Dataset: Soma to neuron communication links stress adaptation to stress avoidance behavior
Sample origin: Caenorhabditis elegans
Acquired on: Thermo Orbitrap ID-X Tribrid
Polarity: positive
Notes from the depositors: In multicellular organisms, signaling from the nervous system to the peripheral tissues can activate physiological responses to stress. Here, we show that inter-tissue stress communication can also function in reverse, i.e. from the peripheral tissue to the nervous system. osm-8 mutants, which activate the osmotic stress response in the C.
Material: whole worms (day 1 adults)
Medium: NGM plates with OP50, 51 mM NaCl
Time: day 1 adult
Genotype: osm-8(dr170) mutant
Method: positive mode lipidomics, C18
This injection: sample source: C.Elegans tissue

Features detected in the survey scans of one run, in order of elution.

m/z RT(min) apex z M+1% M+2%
846.6328 14.60 1.1e5 - - -
464.3732 14.60 9.8e4 - - -
550.3221 14.60 9.8e4 - - -
393.2684 14.60 8.8e4 - - -
313.2374 14.60 8.5e4 - - -
762.6008 14.62 6.9e5 1 47 9
406.2434 14.62 5.6e5 1 22 -
826.6320 14.62 3.6e5 1 56 -
446.2747 14.62 2.4e5 - - -
422.2747 14.62 2.3e5 - - -
406.2798 14.62 2.2e5 - - -
358.2225 14.62 1.6e5 - - -
330.1911 14.62 1.6e5 - - -
480.2802 14.62 1.5e5 - - -
534.3271 14.62 1.4e5 - - -
347.2258 14.62 1.1e5 - - -
328.2118 14.62 1.0e5 - - -
548.3428 14.62 1.0e5 - - -
488.2852 14.62 1.0e5 - - -
253.1437 14.62 1.0e5 - - -
382.2434 14.62 9.9e4 - - -
345.1908 14.62 9.0e4 - - -
299.1854 14.62 8.6e4 - - -
696.6496 14.67 3.7e5 1 49 -
772.6215 14.67 3.5e5 1 44 -
288.1805 14.67 2.0e5 - - -
774.5408 14.67 1.0e5 - - -
730.5379 14.67 9.8e4 - - -
309.2059 14.67 9.3e4 - - -
832.6539 14.70 2.9e5 1 52 -
733.5845 14.70 1.8e5 - - -
1488.1006 14.70 1.3e5 - - -
796.5821 14.72 3.6e5 1 45 24
887.7216 14.72 3.0e5 1 55 -
901.7359 14.72 2.0e5 1 50 -
917.7313 14.72 1.8e5 1 39 -
800.6545 14.75 6.3e5 - - -
811.6067 14.75 4.2e5 2 98 -
800.5522 14.75 2.3e5 - - -
823.1001 14.75 2.0e5 - - -
838.5718 14.75 2.0e5 1 62 -
1211.4109 14.75 1.5e5 2 99 -
1222.9047 14.75 1.4e5 - - -
684.5562 14.75 1.2e5 - - -
800.5395 14.77 1.5e5 - - -
904.6006 14.77 1.1e5 - - -
269.1386 14.77 1.0e5 - - -
917.5562 14.77 1.0e5 - - -
690.5430 14.83 4.7e5 1 52 -
746.6059 14.83 1.2e5 1 50 -
742.5745 14.83 1.2e5 - - -
838.6310 14.83 1.0e5 - - -
658.5981 14.85 4.9e5 1 41 -
497.4564 14.85 3.5e5 - - -
686.6294 14.85 3.1e5 - - -
542.5145 14.85 2.7e5 - - -
512.5034 14.85 2.6e5 1 33 -
514.4830 14.85 2.2e5 - - -
663.5537 14.85 1.9e5 - - -
511.5085 14.85 1.8e5 - - -
955.6953 14.85 1.3e5 - - -
738.5404 14.85 1.3e5 - - -
381.1884 14.85 8.9e4 - - -
770.6054 14.88 1.3e5 - - -
764.5569 14.90 3.8e5 1 49 -
706.5382 14.90 2.5e5 - - -
466.4618 14.90 2.1e5 - - -
428.2642 14.90 8.3e4 - - -
677.5324 14.93 8.1e5 1 45 -
758.5693 14.93 7.7e5 - - -
742.6555 14.93 6.7e5 1 56 -
807.6222 14.93 6.2e5 1 46 -
835.6535 14.93 6.1e5 1 49 -
655.5508 14.93 2.7e5 - - -
483.4772 14.93 2.3e5 - - -
756.6712 14.93 2.3e5 - - -
698.5929 14.93 2.1e5 - - -
796.6211 14.93 2.1e5 1 55 -
322.1860 14.93 1.6e5 - - -
520.3115 14.93 1.5e5 - - -
506.2959 14.93 1.4e5 - - -
728.6395 14.93 1.2e5 - - -
319.1946 14.93 1.1e5 - - -
271.1541 14.93 1.1e5 - - -
518.2958 14.93 9.3e4 - - -
778.5955 14.95 7.7e5 1 53 13
812.5777 14.95 3.2e5 1 62 -
754.5360 14.95 3.0e5 1 49 -
877.7003 14.95 2.4e5 1 47 -
787.6656 14.95 1.2e5 - - -
833.6384 14.95 1.0e5 - - -
416.2279 14.95 9.0e4 - - -
762.6006 14.98 6.5e5 1 47 -
422.3993 14.98 5.0e5 1 31 -
537.5354 14.98 4.8e5 1 40 -
582.5932 14.98 3.8e5 1 54 -
378.2486 14.98 2.0e5 - - -
462.2697 14.98 2.0e5 - - -
466.3010 14.98 1.9e5 - - -
835.6176 14.98 1.9e5 - - -
522.3273 14.98 1.8e5 - - -
424.2541 14.98 1.5e5 - - -
787.6321 14.98 1.5e5 - - -
595.5886 14.98 1.3e5 - - -
285.1697 14.98 1.3e5 - - -
426.2698 14.98 1.2e5 - - -
624.6402 14.98 1.1e5 - - -
292.1755 14.98 9.7e4 - - -
522.2910 14.98 9.3e4 - - -
559.5172 14.98 8.9e4 - - -
350.2537 14.98 8.6e4 - - -
352.2330 15.00 3.2e5 - - -
740.5591 15.00 2.5e5 1 50 -
304.1755 15.00 2.1e5 - - -
434.2384 15.00 1.6e5 - - -
368.2279 15.00 1.4e5 - - -
272.1493 15.00 1.1e5 - - -
850.6324 15.00 1.1e5 - - -
460.2694 15.00 8.5e4 - - -
750.5403 15.00 8.4e4 - - -
792.5511 15.03 2.2e5 - - -
634.5406 15.03 1.7e5 1 35 -
385.1834 15.03 1.4e5 - - -
781.6193 15.05 2.0e5 1 44 -
367.1727 15.05 9.7e4 - - -
646.5406 15.08 3.6e5 1 38 -
848.6134 15.08 2.2e5 1 70 -
786.6006 15.08 1.8e5 1 47 -
708.5116 15.10 6.8e5 - - -
836.6138 15.10 2.8e5 1 46 -
596.5248 15.10 1.4e5 - - -
810.6364 15.10 1.2e5 - - -
665.4605 15.10 1.1e5 - - -
751.5619 15.13 2.3e5 - - -
774.5405 15.16 2.2e5 - - -
482.2960 15.16 1.6e5 - - -
838.6324 15.16 1.0e5 - - -
720.5540 15.18 3.6e5 1 37 -
295.1904 15.18 1.3e5 - - -
295.2268 15.18 9.4e4 - - -
674.6291 15.21 2.4e5 - - -
679.5846 15.21 2.1e5 - - -
525.5605 15.21 1.9e5 - - -
782.5704 15.21 1.8e5 - - -
678.5432 15.21 1.6e5 - - -
323.1465 15.21 1.0e5 - - -
790.6217 15.21 9.5e4 - - -
460.2541 15.21 9.0e4 - - -
744.5539 15.23 6.8e5 1 48 -
766.5750 15.23 2.0e5 1 45 -
722.5101 15.23 1.7e5 - - -
684.2028 15.26 4.6e5 1 63 44
660.5564 15.26 2.8e5 1 36 -
794.6091 15.26 1.1e5 - - -
780.5508 15.28 3.7e5 1 53 -
754.6185 15.28 2.4e5 - - -
820.6544 15.28 1.1e5 - - -
846.6691 15.31 8.7e5 1 51 16
702.5435 15.31 4.6e5 1 41 -
1490.1136 15.31 3.1e5 1 80 -
810.5980 15.33 6.3e5 1 57 13
754.5355 15.33 2.7e5 1 35 -
316.1755 15.33 1.8e5 - - -
850.6320 15.33 1.5e5 - - -
796.6206 15.33 1.1e5 - - -
477.2801 15.33 1.1e5 - - -
260.1492 15.33 9.6e4 - - -
273.1697 15.33 8.6e4 - - -
801.5830 15.36 9.0e4 - - -
646.5406 15.38 4.0e5 - - -
672.5562 15.38 9.1e4 - - -
717.5905 15.41 3.8e5 1 40 -
726.5408 15.41 2.0e5 - - -
408.2592 15.43 4.4e5 - - -
302.1962 15.43 2.8e5 - - -
750.5402 15.46 6.3e5 1 42 -
1456.1107 15.46 3.6e5 1 78 -
770.5693 15.46 1.8e5 1 62 -
815.6623 15.46 1.7e5 - - -
318.2275 15.46 1.5e5 - - -
819.6226 15.46 1.4e5 - - -
802.5959 15.46 9.0e4 - - -
622.5405 15.48 3.7e5 1 49 -
720.5538 15.48 3.4e5 1 52 -
392.2279 15.48 3.1e5 - - -
424.2541 15.48 1.7e5 - - -
399.1992 15.48 9.4e4 - - -
403.2438 15.48 8.9e4 - - -
690.5432 15.54 7.7e5 1 47 -
295.1151 15.54 1.1e5 - - -
756.5905 15.56 2.5e5 1 47 -
758.6865 15.56 2.2e5 - - -
730.6553 15.56 1.9e5 - - -
686.5720 15.56 1.5e5 - - -
784.5850 15.59 4.8e5 1 44 -
416.2643 15.59 1.7e5 - - -
816.6384 15.61 6.6e5 - - -
760.6213 15.61 4.0e5 1 49 -
836.6136 15.61 3.1e5 1 44 -
766.5743 15.61 1.8e5 - - -
294.1911 15.61 1.8e5 - - -
382.2435 15.61 1.0e5 - - -
811.6016 15.61 1.0e5 - - -
532.3115 15.61 9.3e4 - - -
441.2095 15.61 8.3e4 - - -
790.6227 15.64 4.3e5 - - -
796.5847 15.64 3.9e5 1 53 -
768.5902 15.64 3.5e5 1 44 -
610.5405 15.64 1.1e5 - - -
308.2068 15.64 1.1e5 - - -
798.6368 15.66 1.9e5 1 62 -
774.5998 15.66 1.4e5 - - -
660.5563 15.69 4.0e5 1 47 -
341.1570 15.69 1.2e5 - - -
665.5115 15.69 9.1e4 - - -
969.7115 15.71 4.9e5 1 50 -
700.5876 15.71 4.5e5 1 48 -
677.5115 15.71 4.4e5 1 56 -
852.6474 15.71 1.6e5 - - -
744.5896 15.71 1.4e5 - - -
804.6113 15.71 1.3e5 - - -
802.5957 15.71 1.1e5 - - -
772.5848 15.74 4.6e5 1 47 -
433.2544 15.74 1.4e5 - - -
366.2486 15.74 1.2e5 - - -
417.2595 15.74 9.5e4 - - -
419.2388 15.74 9.0e4 - - -
1460.1418 15.76 6.1e5 1 87 -
494.4931 15.76 3.9e5 1 36 -
817.6790 15.76 2.3e5 1 52 -
761.6527 15.76 1.5e5 1 71 -
1476.1366 15.79 5.6e5 1 109 48
596.5612 15.79 4.2e5 1 36 -
808.5849 15.79 3.2e5 1 57 -
720.5539 15.79 2.7e5 1 38 -
290.1962 15.79 1.9e5 - - -
360.2018 15.79 1.9e5 - - -
578.5507 15.79 1.9e5 - - -
372.2745 15.79 1.6e5 - - -
1446.1260 15.79 1.2e5 1 103 -
474.2696 15.79 1.2e5 - - -
358.2952 15.79 9.3e4 - - -
833.6744 15.79 8.9e4 1 84 -
491.2956 15.79 8.9e4 - - -
460.2693 15.79 8.8e4 - - -
420.2228 15.79 8.8e4 - - -
742.5745 15.82 5.6e5 1 48 -
768.5511 15.82 5.2e5 1 48 15
1492.1315 15.82 3.2e5 1 107 -
1463.1235 15.82 2.1e5 - - -
432.2591 15.82 1.9e5 - - -
536.3064 15.82 1.0e5 - - -
686.5931 15.84 2.1e5 - - -
738.5407 15.84 2.1e5 1 44 -
663.5170 15.84 2.0e5 - - -
623.5243 15.84 1.6e5 - - -
658.5617 15.87 3.2e5 1 51 -
776.5558 15.87 2.2e5 - - -
641.5355 15.87 1.2e5 - - -
784.5853 15.89 3.4e5 1 37 -
648.5563 15.89 2.6e5 1 45 -
791.6639 15.89 2.4e5 1 44 -
760.6212 15.92 3.9e5 1 48 -
901.7371 15.92 1.7e5 - - -
615.4863 15.92 9.3e4 - - -
795.6349 15.94 8.0e5 1 52 15
628.5875 15.94 5.7e5 1 40 -
829.6508 15.94 8.7e4 - - -
805.6146 15.97 1.3e5 - - -
636.5562 15.99 5.5e5 1 41 -
766.5737 15.99 2.7e5 1 62 -
755.6504 15.99 2.3e5 - - -
740.6395 15.99 1.1e5 - - -
664.5877 15.99 1.1e5 - - -
796.5852 16.02 2.8e5 1 47 -
835.6898 16.04 5.2e5 1 54 -
511.5084 16.04 4.6e5 - - -
758.5701 16.04 9.8e4 - - -
320.1704 16.04 8.8e4 - - -
409.2631 16.04 8.6e4 - - -
443.2252 16.04 8.4e4 - - -
476.2853 16.07 2.0e5 - - -
609.5929 16.07 1.9e5 - - -
692.5589 16.07 1.6e5 - - -
508.3117 16.07 9.8e4 - - -
831.7032 16.09 4.9e5 1 61 -
740.5569 16.09 2.3e5 - - -
712.6450 16.09 2.1e5 - - -
421.2545 16.09 1.2e5 - - -
550.3222 16.09 1.2e5 - - -
430.2435 16.09 1.1e5 - - -
764.5556 16.09 9.8e4 - - -
455.2252 16.09 8.7e4 - - -
686.6294 16.12 6.0e5 1 53 -
691.5847 16.12 4.7e5 1 43 -
772.6206 16.12 4.0e5 1 53 -
464.2853 16.12 3.3e5 - - -
756.7076 16.12 2.8e5 - - -
311.1463 16.12 1.0e5 - - -
327.1802 16.12 1.0e5 - - -
776.6162 16.14 5.8e5 1 53 17
825.6452 16.14 2.7e5 1 39 -
1170.6763 16.14 2.0e5 1 92 61
1434.1243 16.14 2.0e5 1 70 54
864.6475 16.14 1.7e5 - - -
1142.6448 16.14 1.7e5 1 75 62
327.2166 16.14 8.3e4 - - -
738.5407 16.17 4.0e5 1 55 -
269.1748 16.17 1.1e5 - - -
425.2146 16.17 1.1e5 - - -
383.1677 16.17 1.0e5 - - -
421.2626 16.20 1.1e5 - - -
665.5116 16.22 8.0e5 1 47 -
688.5874 16.22 7.8e5 1 48 -
615.4973 16.22 2.3e5 - - -
638.5719 16.22 1.1e5 - - -
578.3533 16.22 9.7e4 - - -
840.6493 16.25 1.2e5 1 56 -
397.1833 16.25 9.9e4 - - -
404.3006 16.25 8.5e4 - - -
714.6606 16.27 7.4e5 - - -
818.6711 16.27 6.0e5 1 46 -
734.5696 16.27 5.5e5 1 49 -
669.6030 16.27 4.4e5 - - -
658.5617 16.27 2.1e5 - - -
951.7012 16.27 1.9e5 1 58 -
768.5908 16.27 1.2e5 1 77 -
508.3480 16.27 9.4e4 - - -
377.2363 16.27 8.8e4 - - -
338.3418 16.27 8.3e4 - - -
794.5665 16.30 2.4e5 1 55 -
704.5590 16.30 2.2e5 - - -
857.6713 16.30 1.6e5 - - -
488.2853 16.30 9.3e4 - - -
528.3014 16.32 9.2e4 - - -
766.5717 16.35 6.7e5 1 51 -
1488.1731 16.35 6.4e5 1 86 -
1198.0899 16.35 4.7e5 1 74 -
662.5722 16.35 4.2e5 1 47 -
604.5782 16.35 3.0e5 - - -
588.5579 16.35 2.7e5 - - -
299.2579 16.35 2.5e5 - - -
408.2228 16.35 1.5e5 - - -
301.1646 16.35 1.3e5 - - -
732.5904 16.35 1.1e5 - - -
357.1520 16.35 1.0e5 - - -
580.3693 16.35 8.4e4 - - -
1462.1578 16.37 7.1e5 1 99 44
674.5718 16.37 4.6e5 1 39 -
810.6008 16.37 1.8e5 - - -
452.2490 16.37 1.6e5 - - -
690.6033 16.37 9.8e4 - - -
1436.1418 16.40 4.5e5 1 87 -
824.6136 16.40 2.6e5 1 49 -
460.2905 16.40 2.0e5 - - -
761.6165 16.40 1.9e5 1 76 -
512.5037 16.40 8.7e4 - - -
740.5566 16.42 7.7e5 1 53 -
787.6682 16.42 2.2e5 - - -
983.7271 16.45 1.4e5 - - -
756.5898 16.50 8.1e5 1 44 -
770.6865 16.50 7.9e5 1 56 -
822.6008 16.50 3.5e5 1 64 -
683.5818 16.50 1.6e5 - - -
705.5637 16.53 8.6e5 1 45 -
762.5914 16.53 1.7e5 - - -
580.5663 16.53 1.4e5 - - -
465.2893 16.53 9.6e4 - - -
564.3378 16.53 9.0e4 - - -
558.5091 16.55 5.3e5 - - -
800.6591 16.55 5.3e5 - - -
632.5588 16.55 4.2e5 1 42 -
831.6945 16.55 3.6e5 1 47 -
899.7291 16.55 3.1e5 - - -
704.5589 16.55 2.7e5 - - -
655.6346 16.55 2.6e5 - - -
348.2017 16.55 2.2e5 - - -
788.6276 16.55 1.9e5 - - -
267.1592 16.55 1.8e5 - - -
379.2159 16.55 1.4e5 - - -
504.2803 16.55 9.3e4 - - -
299.1491 16.55 8.7e4 - - -
770.6058 16.58 5.4e5 1 58 -
798.6005 16.58 3.7e5 1 62 -
768.5897 16.58 2.6e5 - - -
1482.1237 16.58 2.6e5 1 102 -
790.6322 16.58 2.0e5 - - -
480.2803 16.58 1.9e5 - - -
562.3583 16.58 1.1e5 - - -
410.2384 16.58 9.9e4 - - -
385.2217 16.58 9.2e4 - - -
278.1598 16.58 9.1e4 - - -
547.4695 16.60 4.0e5 - - -
774.5381 16.60 1.6e5 - - -
329.1960 16.60 8.6e4 - - -
357.1907 16.60 8.3e4 - - -
542.5143 16.63 7.4e5 1 38 -
612.5933 16.63 3.3e5 1 33 -
629.5120 16.63 3.0e5 - - -
652.5880 16.63 1.7e5 - - -
